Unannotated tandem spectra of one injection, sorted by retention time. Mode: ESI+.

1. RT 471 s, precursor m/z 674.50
VERY STRONG [70-100%] at m/z 645.334.
STRONG [30-70%] at m/z 445.254, 574.295, 646.337, 652.818.
MEDIUM [10-30%] at m/z 428.138, 446.151, 593.223, 651.279, 651.773, 653.314, 666.381, 667.402, 671.342.

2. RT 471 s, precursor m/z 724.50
VERY STRONG [70-100%] at m/z 645.332.
STRONG [30-70%] at m/z 389.132, 445.254, 574.296, 646.338, 708.250.
MEDIUM [10-30%] at m/z 187.073, 242.079, 446.155, 543.171, 561.181, 575.300, 632.306, 690.241.

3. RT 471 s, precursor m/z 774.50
VERY STRONG [70-100%] at m/z 752.309, 752.810, 753.310.
STRONG [30-70%] at m/z 753.811, 763.303, 763.799, 768.851, 769.352.
MEDIUM [10-30%] at m/z 755.314, 755.810, 764.301, 769.856, 771.288, 771.792.

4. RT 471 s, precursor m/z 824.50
VERY STRONG [70-100%] at m/z 818.475.
STRONG [30-70%] at m/z 801.255, 802.270, 803.286, 804.275, 806.797, 807.302, 808.487, 809.488, 819.464, 822.352.
MEDIUM [10-30%] at m/z 801.753, 818.308, 820.486.

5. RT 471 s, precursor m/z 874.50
VERY STRONG [70-100%] at m/z 860.478, 864.471.
STRONG [30-70%] at m/z 854.504, 860.329, 861.483, 862.479, 865.473.
MEDIUM [10-30%] at m/z 733.331, 733.835, 834.217, 852.519, 855.500, 863.446, 871.513.

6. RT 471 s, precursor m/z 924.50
VERY STRONG [70-100%] at m/z 905.488.
STRONG [30-70%] at m/z 906.491.
MEDIUM [10-30%] at m/z 733.331, 733.825, 744.322, 744.831, 907.488, 907.566, 908.508, 910.474, 918.499.
WEAK [0-10%] at m/z 752.313, 901.499, 917.523.

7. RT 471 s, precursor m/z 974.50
VERY STRONG [70-100%] at m/z 951.409.
STRONG [30-70%] at m/z 733.332, 733.833, 952.404, 971.558.
MEDIUM [10-30%] at m/z 734.336, 744.327, 744.816, 752.310, 950.568, 959.546, 961.525, 965.570, 972.555.

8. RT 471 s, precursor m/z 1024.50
VERY STRONG [70-100%] at m/z 1020.508.
STRONG [30-70%] at m/z 1021.512.
MEDIUM [10-30%] at m/z 1003.543, 1005.541, 1022.517.
WEAK [0-10%] at m/z 1001.543, 1004.531, 1006.536, 1007.537, 1019.546, 1024.496.

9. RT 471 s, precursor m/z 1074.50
VERY STRONG [70-100%] at m/z 1058.456.
STRONG [30-70%] at m/z 1055.580, 1056.589, 1058.560, 1059.460, 1060.639, 1061.649, 1070.609, 1072.596.
MEDIUM [10-30%] at m/z 1056.540, 1057.624, 1060.484, 1061.493, 1062.655.

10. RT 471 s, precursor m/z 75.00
VERY STRONG [70-100%] at m/z 59.051.
MEDIUM [10-30%] at m/z 53.002, 53.038, 60.054, 61.040, 69.045, 70.065.
WEAK [0-10%] at m/z 55.018, 56.048, 57.036, 58.063, 60.043, 60.084, 72.081.

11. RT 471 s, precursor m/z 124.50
VERY STRONG [70-100%] at m/z 58.066, 118.086.
STRONG [30-70%] at m/z 59.073, 73.066.
MEDIUM [10-30%] at m/z 55.056, 59.048, 65.040, 70.065, 72.081, 77.038, 91.055, 107.077, 116.070, 121.028.

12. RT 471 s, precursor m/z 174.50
VERY STRONG [70-100%] at m/z 149.022, 162.114.
STRONG [30-70%] at m/z 70.064, 84.959, 91.055, 135.042, 143.086, 157.094, 161.094, 163.043, 172.109.
MEDIUM [10-30%] at m/z 79.054, 107.047, 115.051.

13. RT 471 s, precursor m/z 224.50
VERY STRONG [70-100%] at m/z 149.023, 205.158.
STRONG [30-70%] at m/z 100.076, 188.071, 216.159.
MEDIUM [10-30%] at m/z 69.070, 118.065, 146.061, 159.066, 165.053, 173.090, 211.142, 219.174, 220.181.

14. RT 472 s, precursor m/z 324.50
VERY STRONG [70-100%] at m/z 289.118, 301.130.
STRONG [30-70%] at m/z 136.072, 197.929, 199.169, 217.098, 241.098, 271.168, 302.137, 304.202, 311.191, 316.194, 317.108, 321.122.

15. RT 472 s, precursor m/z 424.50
VERY STRONG [70-100%] at m/z 415.255.
MEDIUM [10-30%] at m/z 89.060, 133.087, 177.112, 185.119, 416.255.
WEAK [0-10%] at m/z 207.034, 221.137, 295.106, 315.259, 409.184, 411.216, 417.259, 419.758.

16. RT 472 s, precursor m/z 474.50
VERY STRONG [70-100%] at m/z 459.279.
STRONG [30-70%] at m/z 133.086, 177.113, 460.287.
MEDIUM [10-30%] at m/z 89.059, 221.139, 265.166, 415.257, 445.255, 453.212, 455.249, 461.286.
WEAK [0-10%] at m/z 309.192, 371.228.

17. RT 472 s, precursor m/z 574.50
VERY STRONG [70-100%] at m/z 560.325.
STRONG [30-70%] at m/z 543.299, 561.321, 565.274.
MEDIUM [10-30%] at m/z 133.084, 544.300, 551.215, 557.255, 564.348, 566.289, 567.225, 570.353, 571.258, 572.341.

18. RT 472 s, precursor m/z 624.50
VERY STRONG [70-100%] at m/z 603.791, 604.292.
STRONG [30-70%] at m/z 445.254, 574.298, 604.794, 614.782, 615.284, 622.771.
MEDIUM [10-30%] at m/z 403.161, 431.156, 544.241, 605.301, 610.348, 615.787.

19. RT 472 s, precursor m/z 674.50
VERY STRONG [70-100%] at m/z 645.334.
STRONG [30-70%] at m/z 445.255, 574.296, 646.337, 652.815, 666.388.
MEDIUM [10-30%] at m/z 446.153, 649.367, 650.391, 651.285, 651.780, 653.315, 667.392, 672.345.

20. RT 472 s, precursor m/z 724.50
VERY STRONG [70-100%] at m/z 645.332.
STRONG [30-70%] at m/z 445.254, 574.295, 646.336.
MEDIUM [10-30%] at m/z 187.073, 242.078, 389.134, 446.257, 543.171, 561.180, 575.299, 632.303, 690.238, 708.250.

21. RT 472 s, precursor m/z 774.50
VERY STRONG [70-100%] at m/z 752.309, 752.808.
STRONG [30-70%] at m/z 753.310, 753.811, 768.851, 769.352.
MEDIUM [10-30%] at m/z 755.313, 755.815, 763.298, 763.803, 764.305, 769.854, 771.289, 771.789.

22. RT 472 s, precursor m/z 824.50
VERY STRONG [70-100%] at m/z 796.488, 803.290, 808.487, 818.468.
STRONG [30-70%] at m/z 797.494, 801.257, 804.477, 806.801, 807.801, 809.329, 809.494, 809.815, 819.483, 820.461.

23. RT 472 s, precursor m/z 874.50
VERY STRONG [70-100%] at m/z 860.491, 864.471.
STRONG [30-70%] at m/z 733.331, 733.842, 838.515, 850.460, 852.511, 854.489, 861.494, 862.494, 863.481, 865.459, 868.515, 874.490.

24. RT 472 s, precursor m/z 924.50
VERY STRONG [70-100%] at m/z 905.487.
STRONG [30-70%] at m/z 733.836, 906.499, 907.539.
MEDIUM [10-30%] at m/z 675.820, 733.337, 734.337, 744.325, 752.312, 903.471, 908.514, 915.522, 918.483, 921.523.

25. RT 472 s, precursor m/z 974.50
VERY STRONG [70-100%] at m/z 733.335, 951.404.
STRONG [30-70%] at m/z 733.831, 744.322, 952.407, 971.555, 972.559.
MEDIUM [10-30%] at m/z 734.338, 744.819, 752.310, 949.574, 953.405, 959.543, 965.566.

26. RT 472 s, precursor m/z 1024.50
VERY STRONG [70-100%] at m/z 1020.508.
STRONG [30-70%] at m/z 1021.508.
MEDIUM [10-30%] at m/z 1003.527, 1005.539, 1022.518.
WEAK [0-10%] at m/z 763.298, 1001.542, 1004.525, 1006.532, 1007.547, 1017.535, 1019.540.

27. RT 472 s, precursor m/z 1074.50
VERY STRONG [70-100%] at m/z 1056.599, 1058.458, 1060.639, 1061.643.
STRONG [30-70%] at m/z 1054.596, 1057.593, 1059.475, 1060.486, 1070.602, 1071.625, 1072.572.
MEDIUM [10-30%] at m/z 1055.611, 1058.619, 1071.044.

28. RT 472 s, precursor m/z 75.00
VERY STRONG [70-100%] at m/z 59.049.
MEDIUM [10-30%] at m/z 53.000, 60.048, 61.037, 69.043.
WEAK [0-10%] at m/z 53.038, 55.053, 58.068, 60.080, 70.064, 72.050, 72.081.

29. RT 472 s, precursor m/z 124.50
VERY STRONG [70-100%] at m/z 118.087.
STRONG [30-70%] at m/z 58.065.
MEDIUM [10-30%] at m/z 59.049, 59.073, 65.039, 70.066, 72.082, 73.067, 91.056, 93.045.
WEAK [0-10%] at m/z 84.081, 107.072, 121.030, 121.090.

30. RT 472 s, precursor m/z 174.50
VERY STRONG [70-100%] at m/z 162.113.
STRONG [30-70%] at m/z 93.069, 115.057, 120.083, 135.046, 149.026, 157.097.
MEDIUM [10-30%] at m/z 70.066, 105.070, 133.064, 138.069, 146.060, 158.096, 163.039.

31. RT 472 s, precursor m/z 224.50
VERY STRONG [70-100%] at m/z 149.023, 205.157.
STRONG [30-70%] at m/z 100.075, 146.059, 159.069, 188.070, 214.142, 220.176.
MEDIUM [10-30%] at m/z 91.052, 93.069, 118.065, 119.085, 144.080, 173.091.

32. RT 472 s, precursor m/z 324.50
VERY STRONG [70-100%] at m/z 301.133, 303.140.
STRONG [30-70%] at m/z 133.084, 217.101, 261.141, 263.149, 271.106, 289.119, 291.143, 304.201, 305.142, 311.114, 317.114, 321.132.

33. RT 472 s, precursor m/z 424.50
VERY STRONG [70-100%] at m/z 415.254.
STRONG [30-70%] at m/z 133.086, 416.253.
MEDIUM [10-30%] at m/z 89.060, 177.114, 295.099, 409.182.
WEAK [0-10%] at m/z 221.084, 261.158, 401.254, 411.202, 414.268, 419.762, 422.207.

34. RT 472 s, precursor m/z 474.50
VERY STRONG [70-100%] at m/z 459.279.
STRONG [30-70%] at m/z 133.086, 460.285.
MEDIUM [10-30%] at m/z 89.059, 177.112, 221.138, 453.208, 455.247, 461.283.
WEAK [0-10%] at m/z 134.089, 265.164, 371.225, 415.256, 445.254.

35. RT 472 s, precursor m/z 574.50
VERY STRONG [70-100%] at m/z 560.325.
STRONG [30-70%] at m/z 543.303, 561.330, 565.281.
MEDIUM [10-30%] at m/z 544.305, 557.257, 558.250, 560.802, 562.326, 566.290, 570.358, 571.261.
WEAK [0-10%] at m/z 133.085, 567.240.

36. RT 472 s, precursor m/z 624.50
VERY STRONG [70-100%] at m/z 603.792, 604.294.
STRONG [30-70%] at m/z 445.254, 574.297, 604.799, 614.787, 615.285, 622.772.
MEDIUM [10-30%] at m/z 403.162, 431.158, 575.298, 605.306, 610.335, 615.787.

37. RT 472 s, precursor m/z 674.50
VERY STRONG [70-100%] at m/z 645.330.
STRONG [30-70%] at m/z 445.251, 574.294, 646.333, 651.275, 652.804.
MEDIUM [10-30%] at m/z 641.888, 642.390, 649.362, 650.386, 651.776, 653.317, 654.310, 666.379.

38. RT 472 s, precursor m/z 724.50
VERY STRONG [70-100%] at m/z 645.332.
STRONG [30-70%] at m/z 389.132, 445.252, 574.294, 646.337.
MEDIUM [10-30%] at m/z 187.071, 242.078, 446.256, 543.167, 561.181, 575.302, 632.303, 690.236, 708.250.

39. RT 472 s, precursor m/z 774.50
VERY STRONG [70-100%] at m/z 752.309, 752.811, 753.311.
STRONG [30-70%] at m/z 768.851, 769.352.
MEDIUM [10-30%] at m/z 753.818, 755.314, 755.814, 763.301, 763.803, 764.304, 769.853, 771.290.
WEAK [0-10%] at m/z 645.329.

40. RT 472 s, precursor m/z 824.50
VERY STRONG [70-100%] at m/z 808.836, 809.333, 818.474.
STRONG [30-70%] at m/z 803.299, 804.267, 806.806, 807.295, 808.481, 809.829, 810.327, 811.461, 819.482.
MEDIUM [10-30%] at m/z 796.499, 804.471.

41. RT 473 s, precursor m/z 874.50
VERY STRONG [70-100%] at m/z 860.480, 864.480.
STRONG [30-70%] at m/z 733.332, 838.497, 839.505, 854.500, 861.490, 862.475.
MEDIUM [10-30%] at m/z 733.840, 744.320, 744.833, 852.513, 853.518, 859.989.

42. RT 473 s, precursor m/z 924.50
VERY STRONG [70-100%] at m/z 905.487, 906.491.
MEDIUM [10-30%] at m/z 632.296, 733.325, 744.328, 744.829, 752.306, 763.296, 901.510, 907.490, 908.520, 914.517, 919.550, 921.523.

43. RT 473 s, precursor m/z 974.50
VERY STRONG [70-100%] at m/z 951.399.
STRONG [30-70%] at m/z 733.327, 733.829, 952.406, 959.552, 971.555, 972.558.
MEDIUM [10-30%] at m/z 734.331, 744.319, 752.304, 953.403, 960.536, 961.513, 965.559.

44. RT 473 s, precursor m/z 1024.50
VERY STRONG [70-100%] at m/z 1020.511.
STRONG [30-70%] at m/z 1021.514.
MEDIUM [10-30%] at m/z 1003.525, 1005.534, 1022.509.
WEAK [0-10%] at m/z 752.313, 752.810, 763.795, 1001.558, 1004.515, 1004.570, 1006.538, 1008.430, 1019.553.

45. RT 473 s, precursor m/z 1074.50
VERY STRONG [70-100%] at m/z 1058.485.
STRONG [30-70%] at m/z 1055.605, 1056.645, 1057.593, 1059.479, 1060.643, 1061.629, 1070.618, 1072.612.
MEDIUM [10-30%] at m/z 733.334, 733.837, 1056.585, 1060.471, 1069.082.

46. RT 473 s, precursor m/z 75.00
VERY STRONG [70-100%] at m/z 59.049.
MEDIUM [10-30%] at m/z 53.003, 61.035, 69.043.
WEAK [0-10%] at m/z 51.023, 53.037, 56.049, 57.030, 58.030, 60.046, 70.064, 73.062.

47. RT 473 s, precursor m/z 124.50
VERY STRONG [70-100%] at m/z 58.066, 118.088.
MEDIUM [10-30%] at m/z 59.049, 59.074, 65.040, 70.066, 73.066, 77.040, 81.072, 91.056, 107.079, 119.089, 120.082.
WEAK [0-10%] at m/z 83.052.

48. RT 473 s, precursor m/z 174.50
VERY STRONG [70-100%] at m/z 162.113.
STRONG [30-70%] at m/z 91.055, 120.083, 121.098, 135.044, 149.025.
MEDIUM [10-30%] at m/z 70.066, 93.073, 119.050, 121.031, 135.099, 152.084, 160.101, 163.044.

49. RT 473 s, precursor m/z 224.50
VERY STRONG [70-100%] at m/z 149.022, 205.158.
STRONG [30-70%] at m/z 188.071, 214.148, 216.165.
MEDIUM [10-30%] at m/z 91.053, 100.075, 118.062, 146.060, 159.068, 165.052, 209.155, 219.176, 220.185.

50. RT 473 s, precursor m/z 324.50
VERY STRONG [70-100%] at m/z 289.116.
STRONG [30-70%] at m/z 133.086, 217.098, 240.099, 241.098, 301.139, 303.137, 304.197, 307.175, 311.204, 317.113, 321.140.
MEDIUM [10-30%] at m/z 301.106, 319.122.

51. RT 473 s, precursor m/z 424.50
VERY STRONG [70-100%] at m/z 415.252.
STRONG [30-70%] at m/z 133.086.
MEDIUM [10-30%] at m/z 89.060, 177.112, 409.189, 416.254.
WEAK [0-10%] at m/z 86.060, 221.135, 265.161, 367.200, 371.226, 399.224, 419.163, 420.262.

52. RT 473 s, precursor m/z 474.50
VERY STRONG [70-100%] at m/z 459.281.
STRONG [30-70%] at m/z 133.087, 177.114, 460.286.
MEDIUM [10-30%] at m/z 89.061, 221.140, 415.257, 453.211, 455.246, 461.287.
WEAK [0-10%] at m/z 134.090, 265.168, 341.019, 371.228.

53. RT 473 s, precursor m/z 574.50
VERY STRONG [70-100%] at m/z 560.327.
STRONG [30-70%] at m/z 543.302, 561.330, 565.288.
MEDIUM [10-30%] at m/z 133.086, 544.310, 557.258, 562.324, 566.289, 570.356, 571.263.
WEAK [0-10%] at m/z 559.789, 564.349, 567.274.

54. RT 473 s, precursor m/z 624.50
VERY STRONG [70-100%] at m/z 603.789, 604.291.
STRONG [30-70%] at m/z 445.252, 574.293, 604.794, 614.782, 615.283.
MEDIUM [10-30%] at m/z 120.080, 403.162, 575.295, 605.299, 610.337, 616.282, 622.767.

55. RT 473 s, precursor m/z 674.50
VERY STRONG [70-100%] at m/z 645.330.
STRONG [30-70%] at m/z 445.251, 574.290, 646.333, 651.282.
MEDIUM [10-30%] at m/z 641.889, 649.387, 650.391, 651.778, 652.818, 653.327, 663.378, 666.380, 667.401.

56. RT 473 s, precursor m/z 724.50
VERY STRONG [70-100%] at m/z 645.333.
STRONG [30-70%] at m/z 445.254, 574.295, 646.337.
MEDIUM [10-30%] at m/z 187.073, 242.079, 389.132, 543.171, 561.179, 575.299, 632.302, 647.334, 690.236, 708.249.

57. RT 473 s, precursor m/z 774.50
VERY STRONG [70-100%] at m/z 752.811.
STRONG [30-70%] at m/z 752.310, 753.312, 768.852, 769.350.
MEDIUM [10-30%] at m/z 753.815, 755.315, 755.816, 763.303, 763.805, 769.855.
WEAK [0-10%] at m/z 764.306, 771.288, 771.791.

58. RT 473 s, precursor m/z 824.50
VERY STRONG [70-100%] at m/z 808.840, 809.339.
STRONG [30-70%] at m/z 796.500, 808.495, 809.839, 818.480.
MEDIUM [10-30%] at m/z 803.305, 804.473, 809.496, 810.329, 819.475, 819.828, 820.320, 820.482.

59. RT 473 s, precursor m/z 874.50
VERY STRONG [70-100%] at m/z 864.470.
STRONG [30-70%] at m/z 733.327, 744.318, 838.513, 854.497, 855.525, 860.487, 866.464.
MEDIUM [10-30%] at m/z 852.504, 861.508, 862.505, 865.467, 867.393, 872.516.

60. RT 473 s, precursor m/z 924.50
VERY STRONG [70-100%] at m/z 905.485.
STRONG [30-70%] at m/z 906.485, 908.527, 920.534.
MEDIUM [10-30%] at m/z 907.484, 907.560, 909.502, 913.839, 914.174, 914.520, 915.522, 919.557, 921.524, 922.491.

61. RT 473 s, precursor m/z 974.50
VERY STRONG [70-100%] at m/z 951.405.
STRONG [30-70%] at m/z 952.408, 959.528, 971.545, 972.554.
MEDIUM [10-30%] at m/z 733.332, 733.837, 744.323, 949.568, 950.565, 951.568, 953.434, 960.556, 961.516.

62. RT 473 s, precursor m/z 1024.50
VERY STRONG [70-100%] at m/z 1020.511.
STRONG [30-70%] at m/z 1021.513.
MEDIUM [10-30%] at m/z 1003.530, 1004.540, 1005.532, 1022.517.
WEAK [0-10%] at m/z 752.809, 768.845, 1001.543, 1002.556, 1006.546, 1007.535, 1018.578, 1019.547.

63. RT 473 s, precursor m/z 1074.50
VERY STRONG [70-100%] at m/z 1054.592, 1056.595, 1058.486, 1059.476, 1060.639, 1061.641, 1070.615.
STRONG [30-70%] at m/z 1055.519, 1057.591, 1060.467, 1062.671, 1071.618, 1072.591.
MEDIUM [10-30%] at m/z 1063.536.

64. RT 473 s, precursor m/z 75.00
VERY STRONG [70-100%] at m/z 59.050.
MEDIUM [10-30%] at m/z 53.003, 58.032, 60.054, 61.041, 69.046.
WEAK [0-10%] at m/z 53.038, 55.055, 60.081, 70.065, 72.084.

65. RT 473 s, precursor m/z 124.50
VERY STRONG [70-100%] at m/z 118.086.
STRONG [30-70%] at m/z 58.064.
MEDIUM [10-30%] at m/z 59.049, 59.071, 65.037, 70.064, 73.065, 77.037, 91.053.
WEAK [0-10%] at m/z 117.072, 119.090, 120.079, 121.029, 122.094.

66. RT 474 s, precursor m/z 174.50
VERY STRONG [70-100%] at m/z 162.112.
STRONG [30-70%] at m/z 149.023.
MEDIUM [10-30%] at m/z 73.066, 115.052, 118.070, 120.080, 133.064, 135.043, 135.101, 146.062, 157.100, 159.073, 163.037, 169.076.

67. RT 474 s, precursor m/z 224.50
VERY STRONG [70-100%] at m/z 149.023, 205.159.
STRONG [30-70%] at m/z 188.070, 196.132, 214.144, 216.160, 219.177, 220.181.
MEDIUM [10-30%] at m/z 146.059, 159.065, 165.056, 206.162, 217.104, 222.113.

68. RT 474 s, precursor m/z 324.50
VERY STRONG [70-100%] at m/z 217.102, 289.120.
STRONG [30-70%] at m/z 133.089, 290.116, 301.135, 304.201, 305.133, 317.111, 321.141.
MEDIUM [10-30%] at m/z 197.927, 225.103, 302.137, 303.139, 315.110.

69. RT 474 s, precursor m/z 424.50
VERY STRONG [70-100%] at m/z 415.252.
STRONG [30-70%] at m/z 416.256.
MEDIUM [10-30%] at m/z 89.059, 133.085, 177.112, 295.105, 399.224, 402.229, 409.184, 411.231.
WEAK [0-10%] at m/z 149.021, 221.084, 405.146, 419.763.

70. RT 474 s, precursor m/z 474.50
VERY STRONG [70-100%] at m/z 459.280.
STRONG [30-70%] at m/z 133.086, 460.284.
MEDIUM [10-30%] at m/z 89.059, 177.113, 453.210, 455.249, 461.285.
WEAK [0-10%] at m/z 134.091, 221.139, 265.167, 371.230, 415.252, 445.258.

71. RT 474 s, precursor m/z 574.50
VERY STRONG [70-100%] at m/z 560.327.
STRONG [30-70%] at m/z 543.301, 561.330, 565.283.
MEDIUM [10-30%] at m/z 133.085, 544.304, 562.332, 566.289.
WEAK [0-10%] at m/z 261.134, 556.339, 557.259, 564.350, 570.349, 571.353.

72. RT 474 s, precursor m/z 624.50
VERY STRONG [70-100%] at m/z 603.795, 604.297.
STRONG [30-70%] at m/z 445.253, 574.297, 604.798, 614.785, 615.288, 622.772.
MEDIUM [10-30%] at m/z 403.164, 544.238, 575.303, 588.360, 605.321, 610.354.

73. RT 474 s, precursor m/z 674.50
VERY STRONG [70-100%] at m/z 645.330.
STRONG [30-70%] at m/z 445.251, 574.291, 646.332, 651.283, 652.319, 652.814, 663.360, 666.385.
MEDIUM [10-30%] at m/z 642.399, 650.391, 653.322, 664.379, 671.334.

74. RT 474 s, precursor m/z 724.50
VERY STRONG [70-100%] at m/z 645.328.
STRONG [30-70%] at m/z 445.250, 574.292, 646.333.
MEDIUM [10-30%] at m/z 187.071, 242.076, 389.128, 446.254, 543.167, 561.176, 575.296, 632.302, 690.236, 708.244.

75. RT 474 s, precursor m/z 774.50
VERY STRONG [70-100%] at m/z 752.310, 752.812.
STRONG [30-70%] at m/z 753.312, 763.302, 768.851, 769.352, 769.853.
MEDIUM [10-30%] at m/z 753.812, 755.315, 755.817, 763.802, 764.304, 771.289, 771.792.

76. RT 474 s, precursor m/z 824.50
VERY STRONG [70-100%] at m/z 808.834, 809.336.
STRONG [30-70%] at m/z 796.497, 808.489, 809.834, 818.477.
MEDIUM [10-30%] at m/z 803.295, 804.291, 807.298, 809.503, 810.330, 819.488, 819.831, 820.480.

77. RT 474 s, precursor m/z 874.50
VERY STRONG [70-100%] at m/z 860.502, 864.477.
STRONG [30-70%] at m/z 733.842, 838.512, 852.515, 853.502, 856.501, 858.473, 861.484, 862.499, 865.476, 866.497, 868.503.
MEDIUM [10-30%] at m/z 850.457.

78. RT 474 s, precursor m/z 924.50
VERY STRONG [70-100%] at m/z 905.477, 906.483.
STRONG [30-70%] at m/z 733.328, 907.563, 908.536, 909.485, 919.531, 921.516.
MEDIUM [10-30%] at m/z 903.516, 907.430, 914.508, 914.844, 916.526, 924.492.

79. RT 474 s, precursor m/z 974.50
VERY STRONG [70-100%] at m/z 951.405.
STRONG [30-70%] at m/z 733.338, 733.838, 952.419, 959.567, 971.558, 972.565.
MEDIUM [10-30%] at m/z 734.332, 744.824, 949.577, 950.577, 953.415, 953.496, 960.566.

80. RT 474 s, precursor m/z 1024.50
VERY STRONG [70-100%] at m/z 1020.516.
STRONG [30-70%] at m/z 1021.515.
MEDIUM [10-30%] at m/z 1003.542, 1022.515.
WEAK [0-10%] at m/z 733.813, 752.814, 763.309, 768.847, 769.355, 1001.530, 1004.578, 1005.538, 1006.547, 1017.565.

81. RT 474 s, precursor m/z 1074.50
VERY STRONG [70-100%] at m/z 1060.653, 1070.603.
STRONG [30-70%] at m/z 1054.569, 1055.592, 1056.588, 1057.593, 1058.460, 1058.566, 1059.623, 1061.655, 1072.592.
MEDIUM [10-30%] at m/z 1054.472, 1059.486, 1068.346.

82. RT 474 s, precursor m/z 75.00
VERY STRONG [70-100%] at m/z 59.050.
MEDIUM [10-30%] at m/z 61.039.
WEAK [0-10%] at m/z 51.023, 53.002, 53.042, 58.069, 58.867, 60.046, 60.081, 65.039, 69.047, 72.042, 72.081.

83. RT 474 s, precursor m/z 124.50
VERY STRONG [70-100%] at m/z 58.064, 118.084.
MEDIUM [10-30%] at m/z 59.048, 59.071, 65.037, 70.064, 72.079, 73.064, 77.038, 84.043, 91.052, 121.027.
WEAK [0-10%] at m/z 79.054, 84.079.

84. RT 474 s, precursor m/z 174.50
VERY STRONG [70-100%] at m/z 162.111.
STRONG [30-70%] at m/z 135.043, 149.021, 163.036.
MEDIUM [10-30%] at m/z 70.063, 81.069, 91.051, 93.063, 115.053, 118.075, 151.104, 157.086, 163.118, 170.098.

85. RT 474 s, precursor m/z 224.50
VERY STRONG [70-100%] at m/z 149.023, 205.158, 214.141.
STRONG [30-70%] at m/z 129.068, 145.103, 146.059, 158.028, 159.066, 165.055, 188.070, 196.133, 216.155, 219.174, 220.183.

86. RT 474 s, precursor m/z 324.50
VERY STRONG [70-100%] at m/z 289.120, 301.134, 321.149.
STRONG [30-70%] at m/z 133.087, 217.099, 303.142, 304.202.
MEDIUM [10-30%] at m/z 151.095, 187.084, 197.930, 219.116, 306.105, 311.204, 319.135.

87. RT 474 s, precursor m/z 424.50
VERY STRONG [70-100%] at m/z 415.256.
STRONG [30-70%] at m/z 133.085, 416.256.
MEDIUM [10-30%] at m/z 86.060, 89.060, 177.112, 185.116, 401.256, 407.182, 409.186, 413.254, 417.259.
WEAK [0-10%] at m/z 112.077, 419.762.

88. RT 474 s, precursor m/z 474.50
VERY STRONG [70-100%] at m/z 459.279.
STRONG [30-70%] at m/z 133.085, 460.284.
MEDIUM [10-30%] at m/z 89.059, 177.112, 221.137, 453.210, 455.244, 461.285.
WEAK [0-10%] at m/z 265.165, 309.189, 341.017, 371.226, 415.253.

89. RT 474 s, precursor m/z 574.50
VERY STRONG [70-100%] at m/z 543.300, 560.325.
STRONG [30-70%] at m/z 561.330, 565.284.
MEDIUM [10-30%] at m/z 133.087, 544.302, 562.331, 566.283.
WEAK [0-10%] at m/z 177.112, 261.135, 305.163, 545.311, 567.290, 570.367.

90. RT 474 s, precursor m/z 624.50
VERY STRONG [70-100%] at m/z 603.791, 604.294.
STRONG [30-70%] at m/z 445.252, 574.292, 604.795, 614.783, 615.286, 622.768.
MEDIUM [10-30%] at m/z 587.325, 605.332, 609.301, 610.348, 611.349, 615.784.

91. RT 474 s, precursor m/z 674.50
VERY STRONG [70-100%] at m/z 645.334.
STRONG [30-70%] at m/z 445.248, 574.293, 641.893, 646.326, 651.278, 652.305, 652.814, 666.391.
MEDIUM [10-30%] at m/z 642.394, 649.376, 650.390, 651.779, 656.373.

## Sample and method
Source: Homo sapiens
Acquired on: TripleTOF 5600+
Clinical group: NASH with hepatocellular carcinoma
Method: SWATH positive mode
Material: serum
Dataset: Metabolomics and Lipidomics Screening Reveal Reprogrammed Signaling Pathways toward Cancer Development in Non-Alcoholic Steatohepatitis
